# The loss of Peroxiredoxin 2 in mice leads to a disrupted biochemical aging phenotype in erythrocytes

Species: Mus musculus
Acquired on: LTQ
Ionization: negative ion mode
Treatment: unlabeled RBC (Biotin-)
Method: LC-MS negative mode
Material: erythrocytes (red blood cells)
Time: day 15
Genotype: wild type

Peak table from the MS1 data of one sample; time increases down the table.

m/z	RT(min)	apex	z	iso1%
275.2	5.31	1.3e4	-	-
387.1	5.31	1.1e4	-	-
360.6	5.31	1.1e4	-	-
490.4	5.31	8.7e3	-	-
169.2	5.31	6.9e3	-	-
180.2	5.31	4.8e3	-	-
577.3	5.31	3.6e3	-	-
844.3	5.31	2.9e3	-	-
389.0	5.32	1.3e4	1	31
504.5	5.32	1.1e4	-	-
470.8	5.32	6.7e3	-	-
502.5	5.32	5.4e3	-	-
822.4	5.32	4.3e3	-	-
170.2	5.32	4.2e3	-	-
664.2	5.32	3.9e3	-	-
666.5	5.32	3.0e3	-	-
489.3	5.33	1.1e4	-	-
266.4	5.33	7.3e3	-	-
442.6	5.33	7.1e3	-	-
678.4	5.33	4.6e3	-	-
232.1	5.33	4.4e3	-	-
395.8	5.33	3.9e3	-	-
516.5	5.33	3.9e3	-	-
707.2	5.33	2.4e3	-	-
236.3	5.33	2.3e3	-	-
487.3	5.33	5.8e3	-	-
631.4	5.33	4.6e3	-	-
203.1	5.33	3.3e3	-	-
587.6	5.33	2.6e3	-	-
240.3	5.34	1.1e4	-	-
206.2	5.34	1.1e4	-	-
168.2	5.34	8.9e3	-	-
117.2	5.34	8.9e3	-	-
436.8	5.34	8.0e3	-	-
268.5	5.34	7.1e3	-	-
530.4	5.34	6.7e3	-	-
528.1	5.34	6.5e3	-	-
177.2	5.34	6.4e3	-	-
342.2	5.34	5.6e3	-	-
710.9	5.34	5.0e3	-	-
237.3	5.34	4.7e3	-	-
876.9	5.34	4.2e3	-	-
192.3	5.34	3.6e3	-	-
575.6	5.34	3.2e3	-	-
234.2	5.34	1.3e4	-	-
178.2	5.34	1.2e4	-	-
370.1	5.34	1.2e4	-	-
337.2	5.34	1.2e4	-	-
413.7	5.34	1.2e4	-	-
272.5	5.34	1.2e4	-	-
321.5	5.34	9.3e3	-	-
726.4	5.34	8.9e3	-	-
681.5	5.34	8.6e3	-	-
595.0	5.34	8.4e3	-	-
503.6	5.34	7.3e3	-	-
665.7	5.34	7.3e3	-	-
513.7	5.34	7.1e3	-	-
659.6	5.34	6.8e3	-	-
679.5	5.34	6.3e3	-	-
493.5	5.34	5.8e3	-	-
521.4	5.34	5.7e3	-	-
176.1	5.34	5.6e3	-	-
539.5	5.34	5.2e3	-	-
142.3	5.34	4.3e3	-	-
494.2	5.34	4.2e3	-	-
535.3	5.34	2.9e3	-	-
524.0	5.34	2.4e3	-	-
419.2	5.35	1.2e4	-	-
498.4	5.35	1.0e4	-	-
155.2	5.35	1.0e4	-	-
808.1	5.35	8.8e3	-	-
884.1	5.35	6.0e3	-	-
188.3	5.35	5.7e3	-	-
541.4	5.35	5.5e3	-	-
877.5	5.35	5.3e3	-	-
154.2	5.35	4.6e3	-	-
194.2	5.35	3.9e3	-	-
599.3	5.35	3.6e3	-	-
591.5	5.35	3.3e3	-	-
586.3	5.35	3.1e3	-	-
480.4	5.36	1.3e4	-	-
321.2	5.36	1.1e4	-	-
219.2	5.36	1.1e4	-	-
392.6	5.36	1.1e4	-	-
637.3	5.36	1.0e4	1	66
440.8	5.36	9.8e3	-	-
722.7	5.36	8.8e3	-	-
570.2	5.36	7.8e3	-	-
218.3	5.36	7.3e3	-	-
479.5	5.36	6.2e3	-	-
108.0	5.36	6.1e3	-	-
376.3	5.36	5.6e3	-	-
701.6	5.36	5.6e3	-	-
613.4	5.36	5.6e3	-	-
210.2	5.36	5.3e3	-	-
700.3	5.36	3.7e3	-	-
220.3	5.36	3.6e3	-	-
720.5	5.36	3.6e3	-	-
887.5	5.36	3.1e3	-	-
554.5	5.36	1.0e4	-	-
515.6	5.36	4.9e3	-	-
622.5	5.36	4.4e3	-	-
264.2	5.36	3.0e3	-	-
654.0	5.37	7.1e3	-	-
308.3	5.37	5.3e3	-	-
354.3	5.38	1.1e4	-	-
437.5	5.38	1.1e4	-	-
265.3	5.38	9.6e3	-	-
377.2	5.38	6.1e3	-	-
901.8	5.38	4.1e3	-	-
490.5	5.38	3.9e3	-	-
174.1	5.38	3.8e3	-	-
192.2	5.38	2.4e3	-	-
735.4	5.38	1.4e3	-	-
294.3	5.38	1.0e4	-	-
396.8	5.38	9.1e3	-	-
385.2	5.38	7.5e3	-	-
464.2	5.38	6.0e3	-	-
485.3	5.38	5.9e3	-	-
630.4	5.38	5.7e3	-	-
266.4	5.38	4.8e3	-	-
849.2	5.38	4.2e3	-	-
393.5	5.38	4.1e3	-	-
461.5	5.38	4.0e3	-	-
647.5	5.38	3.9e3	-	-
791.5	5.38	3.9e3	-	-
677.5	5.38	3.7e3	-	-
457.2	5.39	1.1e4	1	38
527.4	5.39	8.9e3	1	42
368.5	5.39	8.3e3	-	-
416.4	5.39	6.6e3	-	-
408.3	5.39	6.3e3	-	-
379.4	5.39	5.0e3	-	-
454.2	5.39	4.9e3	-	-
504.4	5.39	4.5e3	-	-
486.3	5.39	4.3e3	-	-
621.5	5.39	3.9e3	-	-
534.7	5.39	3.5e3	-	-
857.4	5.39	3.4e3	-	-
776.0	5.39	2.6e3	-	-
683.1	5.39	2.2e3	-	-
746.0	5.39	1.8e3	-	-
402.0	5.39	1.0e4	-	-
365.4	5.39	8.1e3	-	-
521.3	5.39	7.6e3	-	-
636.4	5.39	7.1e3	-	-
310.7	5.39	6.3e3	-	-
491.3	5.39	6.0e3	-	-
428.3	5.39	5.7e3	-	-
509.2	5.39	5.0e3	-	-
126.2	5.39	4.2e3	-	-
558.5	5.39	3.5e3	-	-
688.2	5.39	3.1e3	-	-
883.4	5.39	3.0e3	-	-
551.6	5.39	2.9e3	-	-
565.5	5.39	2.0e3	-	-
555.4	5.40	1.3e4	-	-
453.3	5.40	9.3e3	-	-
556.4	5.40	8.6e3	-	-
371.2	5.40	6.6e3	-	-
382.4	5.40	5.5e3	-	-
355.8	5.40	5.5e3	-	-
421.2	5.40	5.3e3	-	-
111.1	5.40	4.7e3	-	-
808.8	5.40	4.6e3	-	-
236.3	5.40	3.3e3	-	-
140.3	5.40	3.0e3	-	-
402.6	5.41	1.2e4	-	-
473.4	5.41	9.3e3	-	-
520.3	5.41	8.8e3	-	-
454.6	5.41	8.1e3	-	-
508.2	5.41	6.2e3	-	-
678.6	5.41	6.1e3	-	-
438.3	5.41	5.7e3	-	-
690.6	5.41	4.2e3	-	-
524.3	5.41	3.1e3	-	-
869.9	5.41	2.6e3	-	-
653.3	5.41	1.0e4	-	-
762.6	5.41	8.3e3	-	-
496.3	5.41	8.1e3	-	-
369.0	5.41	7.0e3	-	-
358.7	5.41	6.2e3	-	-
655.5	5.41	6.1e3	-	-
335.4	5.41	5.5e3	-	-
704.6	5.41	2.4e3	-	-
858.2	5.41	2.0e3	-	-
235.2	5.42	1.3e4	-	-
389.2	5.42	1.3e4	-	-
499.4	5.42	1.0e4	-	-
388.2	5.42	9.2e3	-	-
660.6	5.42	8.1e3	1	65
640.9	5.42	3.2e3	-	-
860.2	5.42	2.8e3	-	-
606.7	5.43	1.2e4	-	-
456.3	5.43	1.1e4	-	-
357.2	5.43	1.0e4	-	-
350.2	5.43	8.7e3	-	-
588.5	5.43	8.0e3	-	-
162.2	5.43	8.0e3	-	-
599.0	5.43	4.8e3	-	-
